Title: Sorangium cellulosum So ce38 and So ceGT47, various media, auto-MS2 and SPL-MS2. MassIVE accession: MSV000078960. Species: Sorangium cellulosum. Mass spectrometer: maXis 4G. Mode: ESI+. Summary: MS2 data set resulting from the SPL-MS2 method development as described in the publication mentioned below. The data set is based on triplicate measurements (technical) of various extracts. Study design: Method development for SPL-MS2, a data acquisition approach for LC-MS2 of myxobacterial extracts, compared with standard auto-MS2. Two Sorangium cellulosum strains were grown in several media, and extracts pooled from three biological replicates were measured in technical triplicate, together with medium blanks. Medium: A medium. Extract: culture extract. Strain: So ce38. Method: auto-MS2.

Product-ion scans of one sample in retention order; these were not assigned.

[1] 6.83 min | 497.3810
317.0772 : 999; 335.0870 : 408; 318.0793 : 211; 237.2204 : 130; 374.0988 : 122; 346.1028 : 104; 319.0729 : 99; 333.0714 : 95; 336.0914 : 88; 329.2674 : 76
219.2100 : 76; 392.1078 : 70; 375.1019 : 59; 311.2579 : 51; 229.1795 : 50; 330.2721 : 41; 347.1050 : 36; 255.2318 : 33; 337.0818 : 29; 281.1499 : 27
243.1957 : 26; 479.1415 : 25; 230.1832 : 23; 376.0965 : 22; 365.2917 : 21

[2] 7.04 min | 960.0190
439.3563 : 999; 457.3668 : 731; 421.3457 : 577; 440.3593 : 393; 458.3690 : 207; 422.3486 : 200; 233.1893 : 167; 207.1745 : 149; 615.3855 : 141; 597.3765 : 137
381.3126 : 107; 409.3451 : 94; 441.3595 : 87; 616.3898 : 87; 633.3957 : 65; 205.1617 : 64; 231.1744 : 62; 813.4587 : 59; 305.0855 : 58; 427.3529 : 58
459.3724 : 58; 365.1943 : 56; 208.1778 : 55; 579.3620 : 55; 403.3347 : 52; 215.1798 : 52; 219.1743 : 52; 309.1164 : 50; 323.0949 : 49; 410.3475 : 48
255.0852 : 46; 217.1599 : 46; 598.3817 : 45; 189.1633 : 45; 423.3544 : 44; 206.1612 : 41

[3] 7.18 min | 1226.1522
271.1174 : 999; 321.1539 : 859; 1221.9941 : 758; 307.1382 : 680; 439.1787 : 374; 289.1272 : 349; 321.1895 : 311; 253.1060 : 282; 453.1936 : 266; 467.2113 : 263
1222.9971 : 255; 431.1898 : 237; 293.1225 : 229; 257.1017 : 212; 239.0915 : 193; 322.1576 : 189; 275.1132 : 149; 243.0865 : 138; 161.1172 : 129; 272.1194 : 128
1093.5253 : 127; 399.1634 : 125; 308.1422 : 120; 591.2639 : 118; 417.1728 : 113; 261.0981 : 110; 440.1836 : 107; 403.1580 : 101; 279.1083 : 99; 627.2856 : 96
425.1610 : 92; 613.2732 : 90; 245.1035 : 89; 449.2021 : 85; 381.1552 : 82; 303.1430 : 80

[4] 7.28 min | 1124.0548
271.1178 : 999; 337.1495 : 926; 321.1540 : 918; 307.1389 : 626; 321.1910 : 399; 253.1069 : 348; 289.1282 : 340; 467.2113 : 243; 308.1405 : 197; 323.1309 : 175
338.1507 : 175; 161.1165 : 164; 431.1917 : 156; 161.0807 : 155; 322.1568 : 153; 303.1431 : 150; 287.1130 : 134; 239.0920 : 132; 245.1033 : 122; 272.1200 : 118
307.1758 : 112; 269.1017 : 106; 301.1288 : 100; 483.2076 : 98; 468.2139 : 87; 257.1013 : 82; 399.1625 : 82; 290.1289 : 80; 322.1924 : 77; 497.2184 : 72
432.1936 : 69; 417.1727 : 68; 285.1294 : 67; 435.1854 : 65; 275.1125 : 63; 323.1583 : 62

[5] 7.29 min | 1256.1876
337.1486 : 999; 321.1548 : 889; 271.1177 : 616; 307.1381 : 606; 439.1811 : 395; 321.1898 : 361; 253.1072 : 298; 289.1276 : 248; 431.1879 : 234; 467.2115 : 233
257.1021 : 203; 338.1534 : 201; 275.1128 : 178; 293.1234 : 174; 322.1584 : 148; 269.1020 : 134; 239.0903 : 116; 483.2037 : 114; 272.1208 : 111; 323.1335 : 111
467.2466 : 104; 447.1829 : 103; 261.0960 : 101; 497.2208 : 95; 440.1846 : 94; 453.1934 : 93; 1123.5404 : 90; 245.1021 : 88; 432.1930 : 85; 287.1131 : 82
308.1422 : 80; 243.0878 : 78; 1124.5413 : 74; 303.1437 : 73; 161.1175 : 73; 417.1732 : 72

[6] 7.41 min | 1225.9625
1221.9943 : 999; 271.1172 : 480; 307.1382 : 446; 1222.9945 : 397; 321.1530 : 263; 253.1071 : 203; 439.1806 : 183; 453.1962 : 168; 467.2128 : 151; 321.1909 : 147
431.1933 : 130; 289.1292 : 129; 257.1013 : 124; 417.1725 : 114; 293.1226 : 112; 399.1629 : 92; 272.1222 : 87; 275.1124 : 87; 308.1413 : 83; 385.1500 : 83
1223.9993 : 82; 243.0840 : 76; 577.2506 : 74; 303.1429 : 72; 239.0926 : 71; 307.1734 : 67; 425.1613 : 62; 279.1046 : 61; 586.2448 : 57; 454.1985 : 53
254.1092 : 52; 467.2486 : 52; 389.1421 : 51; 440.1833 : 51; 273.1244 : 48; 225.0727 : 47

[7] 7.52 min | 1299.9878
323.1327 : 999; 321.1537 : 703; 337.1490 : 680; 349.2221 : 445; 483.2067 : 286; 293.1235 : 220; 271.1180 : 162; 350.2263 : 147; 499.2016 : 134; 878.7782 : 134
338.1535 : 130; 171.1381 : 130; 878.4438 : 129; 324.1357 : 127; 497.2212 : 121; 275.1116 : 118; 453.1948 : 109; 257.1005 : 106; 161.0823 : 88; 469.1860 : 88
189.1483 : 87; 322.1578 : 84; 455.1743 : 77; 1221.9885 : 76; 615.2488 : 74; 509.2903 : 71; 481.2279 : 67; 295.1045 : 64; 816.7382 : 62; 930.4834 : 61
456.1778 : 60; 484.2067 : 59; 979.4542 : 57; 276.1183 : 55; 415.1589 : 55; 239.0897 : 54

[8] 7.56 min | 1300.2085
323.1329 : 999; 337.1489 : 890; 321.1542 : 856; 349.2215 : 328; 483.2059 : 320; 338.1522 : 210; 293.1219 : 206; 271.1165 : 185; 324.1364 : 165; 189.1492 : 148
469.1920 : 143; 257.1017 : 133; 497.2198 : 127; 322.1580 : 125; 350.2253 : 119; 1268.6119 : 118; 339.1263 : 117; 287.1104 : 112; 161.0804 : 102; 429.1734 : 91
484.2088 : 91; 455.1737 : 86; 171.1382 : 85; 245.1024 : 85; 303.1446 : 85; 385.1495 : 82; 499.2005 : 82; 453.1958 : 81; 629.2625 : 80; 1267.6218 : 79
481.2258 : 78; 643.2753 : 77; 275.1121 : 76; 339.1570 : 76; 325.1372 : 70; 456.1796 : 68

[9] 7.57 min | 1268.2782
321.1530 : 999; 271.1168 : 391; 321.1904 : 259; 289.1273 : 233; 307.1381 : 190; 322.1567 : 145; 467.2090 : 137; 253.1065 : 129; 337.1499 : 118; 431.1900 : 117
272.1215 : 77; 323.1332 : 72; 245.1008 : 65; 481.2605 : 59; 322.1912 : 54; 285.1340 : 53; 337.1846 : 53; 417.1783 : 53; 627.2853 : 52; 257.1022 : 48
323.1602 : 47; 497.2231 : 46; 413.1779 : 46; 303.1478 : 44; 161.0795 : 42; 253.1428 : 42; 481.2267 : 42; 239.0950 : 41

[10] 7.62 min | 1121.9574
321.1537 : 999; 271.1172 : 841; 307.1381 : 401; 257.1020 : 322; 289.1276 : 319; 453.1947 : 285; 239.0908 : 253; 253.1074 : 246; 171.1381 : 244; 293.1234 : 193
335.2064 : 170; 272.1204 : 157; 322.1578 : 143; 189.1487 : 142; 467.2107 : 120; 431.1901 : 120; 337.1834 : 119; 349.2212 : 110; 177.0758 : 100; 275.1128 : 87
245.1019 : 85; 399.1632 : 83; 281.1750 : 78; 308.1427 : 74; 336.2105 : 70; 417.1743 : 69; 454.1992 : 63; 161.0813 : 62; 172.1413 : 59; 303.1425 : 59
385.1472 : 56; 231.0862 : 52; 381.1522 : 52; 240.0948 : 50; 254.1120 : 48; 258.1058 : 48

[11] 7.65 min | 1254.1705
321.1539 : 999; 271.1177 : 663; 307.1392 : 490; 439.1790 : 455; 453.1953 : 403; 335.2057 : 281; 293.1232 : 258; 257.1017 : 257; 467.2123 : 233; 289.1285 : 225
239.0912 : 195; 322.1580 : 190; 253.1067 : 153; 431.1912 : 145; 275.1122 : 143; 189.1484 : 127; 245.1017 : 126; 171.1384 : 123; 425.1649 : 115; 308.1425 : 110
225.0759 : 105; 385.1478 : 99; 349.2209 : 99; 440.1840 : 99; 454.1991 : 98; 417.1744 : 94; 303.1440 : 90; 272.1209 : 90; 399.1640 : 79; 403.1593 : 77
243.0861 : 76; 481.2257 : 75; 161.0811 : 72; 585.2390 : 71; 599.2507 : 69; 258.1078 : 69

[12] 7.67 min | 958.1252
455.3510 : 999; 437.3406 : 909; 438.3438 : 319; 456.3543 : 318; 419.3297 : 183; 613.3732 : 146; 473.3615 : 131; 420.3323 : 95; 439.3515 : 80; 271.1164 : 62
421.3438 : 60; 261.1841 : 58; 457.3610 : 57; 329.2470 : 54; 595.3615 : 47; 596.3650 : 46; 397.3075 : 46; 205.1594 : 42; 614.3735 : 39; 407.3316 : 37
379.2972 : 37; 649.3915 : 35; 231.1754 : 35; 287.0728 : 35; 440.3604 : 32; 632.3822 : 32; 207.1747 : 32; 203.1436 : 31; 321.1541 : 30; 215.1760 : 29
343.2629 : 29; 219.1746 : 28; 631.3821 : 25; 255.0882 : 25; 305.0851 : 25; 307.1371 : 25

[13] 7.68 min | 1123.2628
321.1544 : 999; 271.1179 : 835; 337.1480 : 713; 307.1381 : 591; 321.1900 : 396; 289.1289 : 354; 253.1072 : 338; 272.1210 : 275; 467.2100 : 228; 257.1013 : 210
287.1114 : 170; 431.1896 : 168; 269.1022 : 159; 239.0914 : 157; 322.1938 : 141; 161.0810 : 133; 301.1279 : 118; 323.1331 : 117; 275.1114 : 113; 322.1579 : 112
338.1519 : 110; 254.1112 : 109; 293.1234 : 108; 245.1020 : 98; 453.1974 : 98; 447.1856 : 93; 399.1639 : 84; 483.2094 : 83; 288.1152 : 82; 308.1412 : 80
417.1762 : 80; 449.2000 : 78; 307.1768 : 76; 161.1180 : 74; 227.0922 : 73; 455.3531 : 70

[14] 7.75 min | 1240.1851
321.1548 : 999; 271.1181 : 424; 307.1389 : 294; 321.1907 : 293; 439.1804 : 228; 322.1575 : 154; 467.2109 : 126; 253.1072 : 120; 289.1276 : 112; 431.1907 : 111
257.1019 : 84; 481.2630 : 63; 275.1128 : 58; 293.1229 : 58; 272.1211 : 57; 481.2268 : 56; 322.1944 : 54; 161.1176 : 48; 440.1836 : 47; 243.0860 : 47
303.1438 : 46; 245.1022 : 45; 453.1960 : 42; 627.2840 : 40; 239.0918 : 38; 161.0813 : 37; 308.1415 : 36; 403.1582 : 34; 417.1746 : 32; 449.2005 : 31
413.1799 : 29; 467.2469 : 29; 599.2542 : 29; 261.0968 : 29; 432.1937 : 28; 399.1644 : 26

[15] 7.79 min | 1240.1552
321.1548 : 999; 271.1178 : 357; 321.1905 : 284; 307.1386 : 270; 439.1805 : 217; 322.1580 : 170; 253.1073 : 131; 289.1281 : 116; 467.2112 : 114; 431.1904 : 110
257.1022 : 80; 481.2630 : 63; 272.1212 : 57; 481.2271 : 55; 245.1018 : 53; 275.1123 : 53; 440.1841 : 48; 322.1941 : 47; 293.1232 : 47; 161.1172 : 45
303.1434 : 43; 239.0915 : 43; 308.1424 : 42; 453.1961 : 42; 243.0865 : 42; 417.1745 : 38; 599.2526 : 37; 161.0809 : 37; 627.2850 : 35; 399.1646 : 33
467.2470 : 31; 403.1592 : 31; 307.1745 : 30; 468.2136 : 30; 323.1595 : 29; 449.2005 : 27

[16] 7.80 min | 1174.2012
321.1543 : 999; 271.1171 : 400; 321.1905 : 323; 307.1385 : 264; 253.1071 : 191; 289.1272 : 190; 322.1572 : 167; 467.2112 : 163; 431.1887 : 144; 439.1786 : 123
481.2628 : 99; 257.1027 : 96; 322.1920 : 81; 432.1924 : 65; 303.1454 : 62; 272.1207 : 61; 627.2838 : 59; 449.1990 : 59; 481.2247 : 57; 468.2166 : 54
307.1738 : 52; 239.0916 : 47; 275.1115 : 45; 599.2504 : 42; 453.1951 : 39; 245.1021 : 39; 308.1403 : 37; 467.2450 : 37; 233.1755 : 36; 591.2628 : 36
161.1176 : 36; 293.1216 : 35; 161.0809 : 34; 641.2980 : 34; 290.1299 : 33; 323.1608 : 32

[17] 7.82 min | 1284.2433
321.1543 : 999; 323.1335 : 642; 483.2060 : 263; 349.2214 : 259; 322.1575 : 183; 271.1176 : 149; 189.1490 : 113; 324.1363 : 104; 455.1758 : 86; 293.1231 : 86
171.1378 : 72; 257.1020 : 61; 275.1131 : 60; 643.2806 : 60; 481.2263 : 59; 453.1948 : 51; 350.2260 : 51; 484.2100 : 51; 161.0815 : 42; 281.1745 : 37
325.1388 : 35; 303.1441 : 34; 289.1285 : 34; 295.1023 : 34; 253.1082 : 33; 415.1583 : 32; 287.1119 : 31; 615.2466 : 30; 273.0963 : 30; 431.1907 : 29
644.2819 : 27; 435.1843 : 24; 433.1692 : 24; 285.1320 : 23; 272.1220 : 23; 463.2154 : 23

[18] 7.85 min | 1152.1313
321.1545 : 999; 323.1335 : 636; 349.2228 : 254; 171.1387 : 198; 271.1184 : 187; 322.1573 : 160; 483.2056 : 140; 189.1474 : 101; 161.0818 : 81; 324.1366 : 77
255.0855 : 66; 253.1049 : 60; 285.1331 : 57; 289.1282 : 55; 331.2073 : 52; 801.4121 : 52; 303.1424 : 51; 415.1593 : 50; 484.2068 : 49; 802.4171 : 47
281.1733 : 47; 481.2260 : 46; 273.0983 : 45; 933.4567 : 45; 350.2267 : 42; 205.1438 : 42; 433.1692 : 38; 482.2350 : 37; 225.1105 : 37; 172.1417 : 36
239.0919 : 33; 272.1189 : 33; 287.1127 : 32; 434.1733 : 31; 711.8645 : 31; 1109.8994 : 31

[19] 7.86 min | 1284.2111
321.1539 : 999; 323.1337 : 738; 349.2224 : 289; 483.2065 : 210; 322.1564 : 184; 271.1191 : 182; 337.1494 : 150; 481.2252 : 123; 293.1223 : 119; 455.1750 : 108
324.1370 : 104; 643.2817 : 99; 350.2244 : 90; 189.1488 : 86; 484.2119 : 85; 257.1026 : 84; 275.1113 : 84; 171.1387 : 81; 253.1057 : 79; 287.1140 : 66
453.1945 : 63; 272.1218 : 63; 289.1259 : 55; 295.1026 : 54; 303.1436 : 52; 431.1873 : 51; 161.0822 : 49; 509.2931 : 49; 456.1780 : 48; 172.1414 : 48
245.1053 : 46; 307.1366 : 44; 575.2347 : 39; 339.1607 : 38; 243.0868 : 35; 305.1223 : 35

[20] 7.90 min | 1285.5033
323.1333 : 999; 337.1485 : 912; 307.1385 : 555; 321.1531 : 419; 271.1172 : 383; 349.2216 : 329; 469.1918 : 261; 483.2057 : 240; 439.1799 : 218; 257.1021 : 190
455.1740 : 182; 309.1161 : 175; 253.1075 : 175; 171.1375 : 170; 293.1221 : 148; 177.0765 : 145; 287.1115 : 134; 161.0813 : 130; 350.2268 : 118; 643.2776 : 114
335.2069 : 113; 324.1367 : 106; 308.1400 : 105; 447.1849 : 104; 415.1561 : 103; 322.1564 : 100; 615.2524 : 99; 279.1069 : 95; 495.2791 : 94; 289.1268 : 89
245.1015 : 88; 433.1721 : 88; 484.2121 : 88; 338.1506 : 85; 281.1739 : 76; 243.0858 : 75

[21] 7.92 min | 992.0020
321.1540 : 999; 323.1328 : 937; 171.1384 : 400; 271.1165 : 267; 161.0802 : 215; 322.1582 : 211; 349.2222 : 181; 324.1362 : 125; 281.1758 : 112; 189.1487 : 109
172.1412 : 79; 255.0867 : 77; 273.0969 : 75; 272.1210 : 70; 253.1070 : 69; 289.1266 : 67; 921.9802 : 62; 904.4654 : 61; 331.2103 : 57; 893.6370 : 53
227.0896 : 46; 904.8013 : 43

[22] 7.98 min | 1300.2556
337.1485 : 999; 321.1537 : 461; 271.1165 : 351; 349.2219 : 285; 307.1378 : 270; 323.1347 : 208; 439.1785 : 174; 497.2237 : 160; 289.1280 : 150; 253.1077 : 142
338.1524 : 139; 335.2047 : 127; 171.1379 : 126; 257.1021 : 115; 483.2042 : 115; 189.1492 : 113; 287.1127 : 106; 447.1851 : 100; 293.1223 : 96; 281.1742 : 93
431.1937 : 93; 308.1422 : 89; 453.1916 : 88; 322.1561 : 83; 365.2175 : 80; 239.0927 : 75; 301.1263 : 71; 272.1200 : 70; 353.1452 : 70; 455.1732 : 68
161.0801 : 67; 273.0949 : 67; 417.1763 : 65; 261.0975 : 62; 467.2107 : 59; 579.2273 : 59

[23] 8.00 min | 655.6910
171.1379 : 999; 271.1178 : 846; 253.1068 : 597; 289.1287 : 334; 257.1021 : 320; 307.1382 : 320; 239.0918 : 311; 281.1755 : 181; 209.0807 : 177; 254.1109 : 136
245.1008 : 130; 189.1478 : 128; 161.0807 : 126; 172.1418 : 122; 272.1208 : 108; 308.1418 : 98; 431.1918 : 97; 495.2791 : 91; 349.2231 : 84; 177.0760 : 83
193.0856 : 80; 195.0677 : 78; 221.0821 : 77; 275.1107 : 74; 240.0935 : 62; 258.1024 : 56; 417.1730 : 54; 165.0546 : 52; 213.0753 : 51; 197.0794 : 47
243.1225 : 46; 177.0551 : 46; 321.1530 : 44; 399.1561 : 44; 185.0804 : 42; 290.1295 : 42

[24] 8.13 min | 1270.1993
323.1339 : 999; 321.1541 : 785; 271.1172 : 584; 307.1378 : 580; 349.2212 : 526; 439.1789 : 305; 483.2053 : 268; 469.1903 : 197; 289.1276 : 195; 257.1032 : 193
467.2123 : 189; 189.1483 : 173; 253.1070 : 171; 431.1902 : 170; 350.2259 : 145; 322.1580 : 142; 324.1367 : 141; 440.1831 : 140; 293.1228 : 134; 275.1136 : 131
335.2054 : 113; 171.1384 : 113; 243.0863 : 108; 417.1729 : 101; 453.1955 : 99; 254.1089 : 96; 593.2412 : 94; 245.1020 : 91; 273.0964 : 88; 239.0910 : 86
272.1208 : 82; 455.1726 : 82; 433.1689 : 82; 403.1591 : 81; 161.0806 : 79; 308.1425 : 73

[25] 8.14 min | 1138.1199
321.1535 : 999; 271.1178 : 710; 323.1333 : 668; 349.2203 : 632; 307.1389 : 575; 253.1068 : 444; 289.1286 : 406; 189.1483 : 211; 469.1894 : 183; 171.1381 : 168
257.1007 : 161; 335.2043 : 160; 322.1569 : 157; 467.2074 : 152; 431.1903 : 149; 239.0917 : 144; 483.2046 : 127; 272.1196 : 126; 309.1180 : 125; 350.2248 : 116
324.1378 : 99; 245.1016 : 94; 399.1656 : 90; 281.1754 : 89; 470.1964 : 89; 269.1018 : 86; 275.1105 : 84; 308.1435 : 77; 161.0819 : 75; 209.0817 : 63
299.1768 : 63; 435.1861 : 61; 287.1124 : 59; 453.1946 : 58; 221.0800 : 57; 303.1414 : 57

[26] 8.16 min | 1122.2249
321.1545 : 999; 271.1179 : 583; 253.1069 : 366; 307.1385 : 361; 289.1278 : 265; 467.2107 : 229; 322.1565 : 220; 431.1893 : 212; 257.1017 : 151; 239.0928 : 146
321.1900 : 136; 453.1953 : 121; 245.1031 : 116; 161.0809 : 103; 272.1214 : 101; 399.1642 : 94; 308.1435 : 88; 417.1787 : 84; 171.1373 : 82; 189.1483 : 81
349.2196 : 80; 303.1426 : 71; 335.2078 : 66; 293.1234 : 65; 381.1554 : 65; 161.1169 : 59; 285.1317 : 57; 290.1295 : 56; 275.1121 : 55; 254.1105 : 54
323.1361 : 54; 468.2142 : 54; 322.1955 : 50; 627.2806 : 50; 299.1863 : 49; 809.3688 : 49

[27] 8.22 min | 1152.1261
321.1543 : 999; 271.1179 : 580; 337.1491 : 518; 307.1383 : 297; 171.1386 : 246; 1121.5632 : 198; 253.1072 : 185; 289.1273 : 159; 322.1577 : 153; 431.1910 : 152
1122.5610 : 152; 338.1524 : 125; 349.2211 : 119; 467.2114 : 119; 323.1333 : 111; 189.1490 : 96; 287.1117 : 87; 1107.5432 : 80; 161.0810 : 79; 245.1026 : 79
335.2065 : 79; 301.1281 : 77; 239.0921 : 68; 365.2177 : 62; 272.1226 : 61; 483.2061 : 61; 177.0752 : 57; 961.4844 : 55; 1108.5476 : 54; 497.2211 : 54
303.1422 : 52; 1123.5612 : 51; 461.2029 : 50; 498.2203 : 50; 290.1324 : 45; 801.4125 : 45

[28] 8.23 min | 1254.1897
321.1540 : 999; 271.1181 : 279; 321.1908 : 200; 453.1956 : 153; 322.1575 : 134; 289.1271 : 110; 481.2293 : 100; 431.1898 : 95; 257.1008 : 93; 307.1404 : 93
293.1223 : 89; 275.1126 : 80; 349.2213 : 71; 253.1054 : 67; 303.1432 : 61; 439.1806 : 58; 243.0857 : 52; 467.2126 : 51; 161.1180 : 50; 641.3044 : 50
417.1766 : 48; 323.1593 : 46; 463.2147 : 45; 245.1022 : 45; 481.2631 : 41; 435.1826 : 40; 322.1914 : 37; 399.1652 : 37; 253.1447 : 36; 305.0886 : 36
425.1667 : 35; 239.0910 : 34; 385.1465 : 33; 613.2659 : 33; 171.1383 : 33; 189.1492 : 31

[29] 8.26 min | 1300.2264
337.1488 : 999; 271.1179 : 463; 307.1384 : 360; 323.1336 : 240; 321.1530 : 237; 338.1520 : 190; 349.2225 : 137; 253.1075 : 112; 439.1816 : 104; 447.1846 : 101
483.2079 : 98; 289.1291 : 97; 467.2110 : 95; 171.1382 : 93; 322.1568 : 92; 293.1230 : 92; 287.1107 : 88; 309.1175 : 87; 189.1488 : 84; 497.2206 : 81
275.1116 : 78; 243.0868 : 77; 257.1030 : 76; 269.1019 : 75; 350.2245 : 75; 161.0813 : 71; 308.1431 : 69; 301.1254 : 60; 643.2758 : 58; 302.1330 : 57
335.2054 : 57; 431.1931 : 56; 261.0986 : 55; 339.1555 : 51; 484.2122 : 50; 644.2885 : 50

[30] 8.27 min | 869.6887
851.3716 : 999; 852.3737 : 750; 731.3365 : 728; 594.2529 : 378; 612.2675 : 316; 732.3401 : 295; 454.1935 : 248; 613.2652 : 246; 853.3743 : 238; 576.2447 : 231
665.2922 : 213; 210.0879 : 204; 258.1236 : 179; 833.3625 : 179; 683.2989 : 160; 456.2104 : 153; 396.1670 : 147; 626.2835 : 140; 401.1454 : 132; 684.2991 : 130
722.3051 : 127; 642.2914 : 125; 555.2399 : 122; 315.1442 : 119; 556.2525 : 116; 595.2576 : 114; 713.3226 : 112; 230.1298 : 111; 660.2959 : 111; 337.1516 : 109
639.2503 : 109; 545.2513 : 101; 433.2201 : 98; 474.2224 : 98; 417.1979 : 96; 537.2328 : 94

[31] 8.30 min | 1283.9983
321.1540 : 999; 337.1490 : 816; 349.2218 : 547; 307.1383 : 540; 271.1181 : 500; 439.1792 : 277; 253.1071 : 202; 171.1382 : 188; 289.1280 : 176; 497.2211 : 156
467.2115 : 150; 257.1023 : 146; 322.1566 : 145; 338.1530 : 137; 189.1488 : 137; 365.2159 : 123; 293.1228 : 121; 483.2065 : 102; 431.1901 : 101; 350.2247 : 101
335.2051 : 90; 323.1325 : 89; 245.1007 : 85; 303.1429 : 83; 447.1847 : 80; 272.1214 : 78; 453.1958 : 76; 161.0817 : 75; 287.1129 : 73; 308.1420 : 72
281.1743 : 72; 275.1129 : 69; 417.1756 : 68; 495.2797 : 67; 243.0874 : 66; 177.0756 : 63

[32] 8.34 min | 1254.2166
271.1178 : 999; 321.1539 : 776; 307.1383 : 535; 439.1799 : 449; 253.1071 : 385; 349.2215 : 381; 453.1959 : 380; 257.1019 : 285; 289.1277 : 239; 431.1903 : 214
467.2098 : 207; 293.1228 : 204; 239.0918 : 199; 417.1747 : 159; 189.1490 : 150; 171.1379 : 141; 272.1207 : 127; 275.1120 : 118; 399.1647 : 114; 245.1015 : 112
350.2247 : 103; 308.1409 : 96; 403.1590 : 90; 454.1993 : 88; 322.1575 : 87; 381.1525 : 86; 440.1850 : 81; 243.0864 : 80; 161.0800 : 77; 254.1107 : 77
335.2056 : 77; 613.2668 : 76; 449.1994 : 75; 371.1335 : 73; 385.1479 : 69; 468.2149 : 69

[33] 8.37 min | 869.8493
851.3698 : 999; 852.3738 : 609; 731.3379 : 572; 732.3434 : 301; 612.2651 : 250; 594.2540 : 242; 258.1230 : 181; 595.2595 : 170; 833.3606 : 153; 853.3759 : 153
454.1961 : 149; 210.0869 : 133; 576.2424 : 125; 683.3018 : 111; 665.2905 : 106; 396.1667 : 94; 474.2219 : 92; 834.3647 : 91; 456.2108 : 89; 613.2687 : 88
713.3275 : 87; 519.2240 : 81; 537.2315 : 76; 555.2444 : 69; 798.3452 : 69; 722.3136 : 68; 841.3853 : 66; 315.1440 : 63; 780.3327 : 58; 733.3442 : 55
419.1572 : 53; 230.1285 : 51; 684.3038 : 51; 723.3111 : 51; 401.1494 : 50; 525.2332 : 49

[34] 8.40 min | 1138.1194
321.1538 : 999; 271.1174 : 937; 323.1327 : 791; 307.1385 : 774; 253.1054 : 487; 349.2209 : 479; 322.1555 : 244; 189.1486 : 239; 289.1279 : 233; 469.1935 : 210
171.1386 : 173; 869.3836 : 171; 431.1892 : 157; 324.1365 : 155; 335.2057 : 153; 991.4960 : 143; 309.1173 : 139; 467.2108 : 138; 257.1021 : 130; 308.1410 : 123
281.1756 : 122; 273.0983 : 120; 239.0918 : 119; 350.2237 : 119; 483.2058 : 112; 254.1120 : 104; 992.5013 : 102; 272.1206 : 97; 509.2944 : 93; 433.1691 : 88
161.0808 : 78; 495.2777 : 75; 1122.5685 : 73; 381.1554 : 70; 1121.5599 : 70; 417.1719 : 69

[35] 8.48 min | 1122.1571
321.1541 : 999; 271.1171 : 802; 307.1384 : 617; 289.1277 : 417; 349.2207 : 412; 171.1381 : 358; 257.1024 : 309; 253.1075 : 279; 239.0903 : 203; 189.1490 : 179
467.2114 : 137; 453.1945 : 136; 431.1889 : 134; 281.1734 : 130; 272.1211 : 129; 245.1023 : 126; 293.1234 : 124; 322.1586 : 124; 350.2256 : 105; 335.2066 : 102
258.1045 : 102; 417.1758 : 98; 403.1578 : 89; 449.1975 : 86; 337.1489 : 83; 172.1423 : 78; 275.1116 : 78; 308.1420 : 75; 285.1339 : 71; 254.1110 : 69
303.1445 : 63; 454.2010 : 62; 161.0813 : 59; 385.1509 : 59; 290.1324 : 57; 399.1661 : 57

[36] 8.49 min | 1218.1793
321.1539 : 999; 271.1187 : 535; 337.1489 : 440; 307.1362 : 346; 439.1779 : 293; 257.1032 : 282; 239.0907 : 274; 171.1384 : 242; 189.1510 : 210; 467.2093 : 193
431.1902 : 188; 161.0805 : 175; 417.1719 : 169; 483.2017 : 166; 289.1293 : 161; 253.1044 : 150; 323.1328 : 145; 322.1559 : 140

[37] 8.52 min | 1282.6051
321.1541 : 999; 337.1490 : 823; 271.1180 : 498; 307.1383 : 453; 349.2216 : 393; 439.1797 : 315; 289.1280 : 212; 467.2107 : 212; 253.1071 : 207; 322.1570 : 186
171.1382 : 170; 293.1230 : 164; 497.2216 : 150; 257.1020 : 149; 338.1528 : 143; 431.1896 : 142; 275.1128 : 129; 323.1339 : 125; 335.2068 : 116; 239.0925 : 108
453.1946 : 105; 161.0808 : 105; 243.0868 : 100; 189.1488 : 92; 417.1733 : 91; 308.1415 : 89; 483.2065 : 89; 245.1016 : 87; 269.1021 : 80; 495.2791 : 80
272.1211 : 79; 303.1442 : 77; 657.2935 : 73; 429.1754 : 72; 399.1623 : 71; 350.2253 : 63

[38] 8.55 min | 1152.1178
321.1546 : 999; 271.1179 : 708; 337.1489 : 706; 349.2217 : 469; 307.1383 : 464; 171.1384 : 369; 253.1076 : 268; 289.1285 : 257; 287.1139 : 167; 189.1487 : 165
322.1573 : 161; 257.1025 : 155; 467.2103 : 152; 338.1533 : 137; 431.1906 : 136; 269.1014 : 130; 447.1847 : 114; 161.0811 : 110; 245.1018 : 106; 323.1334 : 102
281.1746 : 99; 497.2216 : 91; 272.1207 : 90; 301.1297 : 81; 399.1632 : 80; 285.1320 : 79; 239.0918 : 76; 172.1417 : 71; 290.1317 : 71; 308.1420 : 71
483.2053 : 69; 417.1758 : 66; 432.1940 : 64; 254.1118 : 62; 350.2250 : 60; 335.2058 : 55

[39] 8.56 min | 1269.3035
321.1544 : 999; 271.1181 : 830; 307.1387 : 699; 349.2220 : 599; 337.1497 : 435; 253.1072 : 408; 439.1808 : 379; 289.1280 : 363; 467.2111 : 341; 431.1896 : 291
453.1954 : 274; 257.1017 : 246; 239.0914 : 201; 293.1233 : 184; 189.1487 : 168; 335.2069 : 157; 322.1580 : 155; 171.1388 : 149; 417.1732 : 134; 245.1030 : 130
272.1230 : 125; 495.2790 : 123; 627.2881 : 122; 497.2219 : 115; 281.1743 : 114; 381.1536 : 110; 350.2238 : 105; 440.1835 : 98; 275.1133 : 97; 599.2512 : 88
449.1991 : 88; 447.1872 : 85; 399.1622 : 84; 432.1917 : 83; 613.2666 : 81; 425.1652 : 80

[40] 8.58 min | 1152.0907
321.1542 : 999; 271.1180 : 818; 337.1494 : 661; 349.2223 : 562; 307.1382 : 456; 171.1386 : 397; 289.1281 : 319; 253.1070 : 304; 322.1579 : 206; 189.1490 : 201
338.1531 : 155; 447.1853 : 152; 269.1019 : 141; 287.1125 : 136; 467.2104 : 128; 257.1030 : 125; 431.1899 : 120; 281.1747 : 110; 272.1206 : 97; 335.2075 : 94
483.2073 : 91; 350.2255 : 86; 161.0821 : 83; 239.0918 : 78; 303.1432 : 77; 323.1339 : 73; 254.1103 : 73; 245.1028 : 71; 497.2229 : 70; 399.1646 : 62
429.1752 : 59; 177.0762 : 57; 308.1423 : 55; 290.1330 : 51; 339.1541 : 48; 607.2590 : 46
